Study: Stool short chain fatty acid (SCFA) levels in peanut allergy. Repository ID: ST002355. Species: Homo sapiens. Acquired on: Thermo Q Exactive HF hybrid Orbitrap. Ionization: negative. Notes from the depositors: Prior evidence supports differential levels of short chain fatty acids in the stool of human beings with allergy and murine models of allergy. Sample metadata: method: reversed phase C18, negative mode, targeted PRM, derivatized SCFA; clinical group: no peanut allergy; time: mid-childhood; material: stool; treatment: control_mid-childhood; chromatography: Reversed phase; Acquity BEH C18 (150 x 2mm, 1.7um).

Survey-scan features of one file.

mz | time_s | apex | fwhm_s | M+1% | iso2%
278.9715 | 510 | 5.4e3 | 31 | - | -
290.8740 | 510 | 5.3e3 | 4 | - | -
221.9028 | 510 | 1.1e4 | 58 | - | -
180.8129 | 510 | 6.0e3 | 6 | - | -
236.9793 | 510 | 5.4e3 | 19 | - | -
421.8431 | 510 | 5.4e3 | 27 | - | -
314.8745 | 510 | 5.2e3 | 6 | - | -
169.0500 | 510 | 4.9e3 | 12 | - | -
259.9196 | 510 | 4.8e3 | 21 | - | -
182.9211 | 511 | 2.3e4 | 4 | - | -
173.0814 | 511 | 9.9e3 | 61 | - | -
492.8066 | 511 | 6.0e3 | 50 | - | -
255.8224 | 511 | 5.1e3 | 13 | - | -
350.9244 | 511 | 9.7e3 | 28 | - | -
408.1033 | 511 | 9.3e3 | 3 | - | -
340.1155 | 511 | 8.9e3 | 3 | - | -
327.8975 | 511 | 7.7e3 | 36 | - | -
391.0011 | 511 | 6.9e3 | 3 | - | -
392.9990 | 511 | 5.4e3 | 2 | - | -
378.1426 | 511 | 5.3e3 | 2 | - | -
362.0978 | 512 | 1.1e4 | 3 | - | -
295.1072 | 512 | 5.0e3 | 1 | - | -
241.8923 | 512 | 7.3e3 | 57 | - | -
189.8703 | 512 | 4.8e3 | 3 | - | -
174.9134 | 513 | 1.6e4 | 5 | - | -
154.9898 | 513 | 1.6e4 | 60 | - | -
242.8749 | 513 | 5.3e3 | 4 | - | -
279.9551 | 513 | 1.2e4 | 59 | - | -
365.8899 | 513 | 8.2e3 | 7 | - | -
284.9324 | 513 | 5.2e3 | 20 | - | -
168.9055 | 513 | 4.9e3 | 5 | - | -
159.8861 | 514 | 5.3e3 | 49 | - | -
180.9300 | 514 | 8.6e3 | 2 | - | -
157.0863 | 514 | 7.1e3 | 37 | - | -
207.8777 | 514 | 5.9e3 | 8 | - | -
199.0973 | 514 | 5.5e3 | 8 | - | -
210.9289 | 514 | 5.0e3 | 6 | - | -
196.9436 | 514 | 4.9e3 | 9 | - | -
178.9936 | 514 | 5.1e3 | 12 | - | -
324.9431 | 514 | 6.3e3 | 52 | - | -
247.9240 | 515 | 2.1e4 | 61 | - | -
191.1074 | 515 | 8.5e3 | 59 | - | -
247.9627 | 515 | 8.0e3 | 48 | - | -
343.8677 | 515 | 1.4e4 | 60 | - | -
407.8728 | 515 | 1.1e4 | 29 | - | -
210.9835 | 515 | 1.0e4 | 32 | - | -
213.1131 | 515 | 8.2e3 | 6 | - | -
257.8195 | 515 | 6.9e3 | 43 | - | -
156.8947 | 515 | 5.1e3 | 2 | - | -
235.9908 | 516 | 1.5e4 | 4 | - | -
162.8384 | 516 | 1.0e4 | 38 | - | -
170.8703 | 516 | 9.7e3 | 59 | - | -
162.0190 | 516 | 9.2e3 | 17 | - | -
207.9843 | 516 | 6.7e3 | 49 | - | -
271.9023 | 516 | 6.2e3 | 45 | - | -
324.9087 | 516 | 5.3e3 | 3 | - | -
215.0098 | 516 | 1.6e4 | 2 | - | -
222.8860 | 516 | 6.1e3 | 21 | - | -
400.9101 | 516 | 5.2e3 | 3 | - | -
174.8867 | 516 | 4.8e3 | 6 | - | -
174.9968 | 516 | 2.3e4 | 4 | - | -
224.9214 | 516 | 1.4e4 | 54 | - | -
436.8779 | 516 | 1.4e4 | 59 | - | -
252.9970 | 516 | 1.3e4 | 59 | - | -
248.8872 | 516 | 1.2e4 | 58 | - | -
181.0160 | 516 | 1.1e4 | 9 | - | -
154.9180 | 516 | 8.8e3 | 28 | - | -
300.9196 | 516 | 6.1e3 | 57 | - | -
343.8942 | 516 | 5.7e3 | 27 | - | -
460.1057 | 517 | 8.1e3 | 4 | - | -
391.8888 | 517 | 6.1e3 | 2 | - | -
163.0394 | 517 | 5.7e3 | 4 | - | -
380.2379 | 517 | 2.0e4 | 13 | - | -
294.8856 | 517 | 9.8e3 | 50 | - | -
321.9044 | 517 | 8.8e3 | 39 | - | -
243.0110 | 517 | 6.5e3 | 33 | - | -
168.9197 | 517 | 5.6e3 | 22 | - | -
204.9367 | 517 | 6.8e3 | 58 | - | -
242.8747 | 517 | 4.7e3 | 2 | - | -
174.9135 | 517 | 1.8e4 | 4 | - | -
235.8603 | 517 | 1.2e4 | 3 | - | -
410.8133 | 518 | 4.9e3 | 9 | - | -
222.0520 | 518 | 1.1e4 | 3 | - | -
207.8781 | 518 | 5.1e3 | 5 | - | -
242.8777 | 518 | 5.0e3 | 7 | - | -
174.9153 | 518 | 2.0e4 | 3 | - | -
235.8633 | 518 | 1.4e4 | 4 | - | -
469.0309 | 519 | 6.6e3 | 3 | - | -
155.0455 | 519 | 6.2e3 | 22 | - | -
456.1283 | 519 | 1.8e4 | 3 | - | -
491.0711 | 519 | 6.5e3 | 2 | - | -
183.9127 | 519 | 6.4e3 | 13 | - | -
384.8632 | 519 | 5.0e3 | 16 | - | -
356.9245 | 519 | 4.7e3 | 6 | - | -
483.9975 | 519 | 2.5e4 | 3 | - | -
485.0058 | 519 | 2.3e4 | 3 | - | -
487.0035 | 519 | 1.7e4 | 3 | - | -
485.9952 | 519 | 1.3e4 | 4 | - | -
445.0655 | 519 | 7.9e3 | 3 | - | -
467.0329 | 519 | 7.9e3 | 3 | - | -
156.8946 | 519 | 5.8e3 | 3 | - | -
156.9869 | 519 | 5.6e3 | 24 | - | -
192.9707 | 519 | 5.2e3 | 17 | - | -
321.1924 | 519 | 4.9e3 | 5 | - | -
301.0311 | 519 | 4.8e3 | 5 | - | -
236.9793 | 519 | 4.7e3 | 2 | - | -
418.8466 | 519 | 4.7e3 | 3 | - | -
310.1607 | 520 | 6.6e3 | 3 | - | -
401.8831 | 520 | 5.4e3 | 3 | - | -
199.0585 | 520 | 5.0e3 | 23 | - | -
215.1288 | 520 | 5.0e3 | 8 | - | -
235.9907 | 520 | 1.5e4 | 5 | - | -
447.2222 | 520 | 1.5e4 | 15 | - | -
174.9967 | 520 | 2.1e4 | 5 | - | -
489.8305 | 520 | 6.1e3 | 31 | - | -
420.8604 | 520 | 6.0e3 | 33 | - | -
194.9664 | 520 | 6.0e3 | 11 | - | -
339.9123 | 521 | 8.6e3 | 13 | - | -
181.9371 | 521 | 4.7e3 | 6 | - | -
433.8375 | 521 | 5.0e3 | 20 | - | -
265.8514 | 521 | 1.3e4 | 58 | - | -
182.8996 | 521 | 8.6e3 | 6 | - | -
241.1326 | 522 | 1.1e4 | 3 | - | -
469.9138 | 522 | 7.1e3 | 58 | - | -
249.9051 | 522 | 4.9e3 | 7 | - | -
219.8626 | 522 | 7.6e3 | 56 | - | -
392.8471 | 522 | 6.4e3 | 53 | - | -
435.8947 | 522 | 5.1e3 | 6 | - | -
151.0117 | 522 | 4.8e3 | 2 | - | -
339.9121 | 522 | 8.9e3 | 6 | - | -
174.9138 | 522 | 1.8e4 | 3 | - | -
489.8719 | 522 | 6.8e3 | 37 | - | -
290.9496 | 522 | 5.7e3 | 28 | - | -
280.9386 | 522 | 4.8e3 | 11 | - | -
235.8613 | 523 | 1.3e4 | 4 | - | -
255.8224 | 523 | 5.5e3 | 11 | - | -
380.9235 | 523 | 4.9e3 | 5 | - | -
302.8996 | 523 | 2.1e4 | 60 | - | -
288.9150 | 523 | 5.6e3 | 9 | - | -
208.0726 | 523 | 5.3e3 | 11 | - | -
482.8126 | 523 | 4.7e3 | 4 | - | -
198.0929 | 524 | 2.1e4 | 3 | 24 | -
360.9750 | 524 | 5.4e3 | 28 | - | -
226.9004 | 524 | 5.2e3 | 18 | - | -
166.0138 | 524 | 5.2e3 | 15 | - | -
182.9211 | 524 | 2.6e4 | 9 | - | -
471.2431 | 524 | 1.2e4 | 2 | - | -
318.8754 | 524 | 5.7e3 | 16 | - | -
155.8734 | 524 | 5.5e3 | 2 | - | -
210.9285 | 524 | 5.0e3 | 3 | - | -
414.1575 | 524 | 6.3e3 | 2 | - | -
233.9105 | 524 | 4.9e3 | 6 | - | -
348.8598 | 525 | 7.5e3 | 10 | - | -
295.9058 | 525 | 5.0e3 | 33 | - | -
345.8647 | 525 | 5.4e3 | 6 | - | -
166.9261 | 527 | 2.5e4 | 23 | - | -
276.9222 | 527 | 5.2e3 | 2 | - | -
256.9375 | 527 | 4.9e3 | 37 | - | -
218.0570 | 527 | 1.3e4 | 9 | - | -
236.0678 | 527 | 8.9e3 | 2 | - | -
234.9343 | 527 | 8.1e3 | 46 | - | -
363.8765 | 527 | 5.7e3 | 29 | - | -
174.9137 | 527 | 2.0e4 | 4 | - | -
235.8607 | 527 | 1.3e4 | 4 | - | -
369.8614 | 527 | 1.1e4 | 46 | - | -
180.9287 | 527 | 1.1e4 | 4 | - | -
463.8968 | 527 | 7.4e3 | 35 | - | -
356.1121 | 528 | 1.9e4 | 2 | - | -
367.9071 | 528 | 1.2e4 | 60 | - | -
211.0974 | 528 | 1.0e4 | 22 | - | -
316.8751 | 528 | 8.5e3 | 26 | - | -
392.0890 | 528 | 5.7e3 | 2 | - | -
215.0098 | 528 | 2.5e4 | 1 | - | -
182.9210 | 528 | 2.5e4 | 2 | - | -
174.9966 | 528 | 2.2e4 | 12 | - | -
232.9320 | 528 | 2.0e4 | 61 | - | -
181.0158 | 528 | 1.1e4 | 12 | - | -
419.1080 | 528 | 1.0e4 | 3 | - | -
308.9076 | 528 | 4.9e3 | 23 | - | -
237.9077 | 528 | 4.8e3 | 21 | - | -
354.8964 | 529 | 5.7e3 | 12 | - | -
226.9002 | 529 | 5.0e3 | 11 | - | -
160.9754 | 529 | 1.5e4 | 61 | - | -
267.8733 | 529 | 9.8e3 | 3 | - | -
156.8947 | 529 | 5.8e3 | 8 | - | -
272.9446 | 529 | 5.4e3 | 9 | - | -
174.9155 | 529 | 1.6e4 | 2 | - | -
235.8635 | 529 | 1.2e4 | 2 | - | -
180.9306 | 529 | 7.9e3 | 3 | - | -
377.8445 | 529 | 6.9e3 | 36 | - | -
423.8437 | 529 | 5.0e3 | 9 | - | -
180.8130 | 529 | 4.8e3 | 3 | - | -
387.8765 | 529 | 4.7e3 | 5 | - | -
167.9742 | 529 | 4.7e3 | 2 | - | -
339.9115 | 530 | 6.9e3 | 4 | - | -
410.8132 | 530 | 5.4e3 | 29 | - | -
410.8788 | 530 | 5.0e3 | 5 | - | -
199.0021 | 530 | 4.9e3 | 16 | - | -
390.8752 | 530 | 1.0e4 | 56 | - | -
189.0529 | 530 | 6.5e3 | 21 | - | -
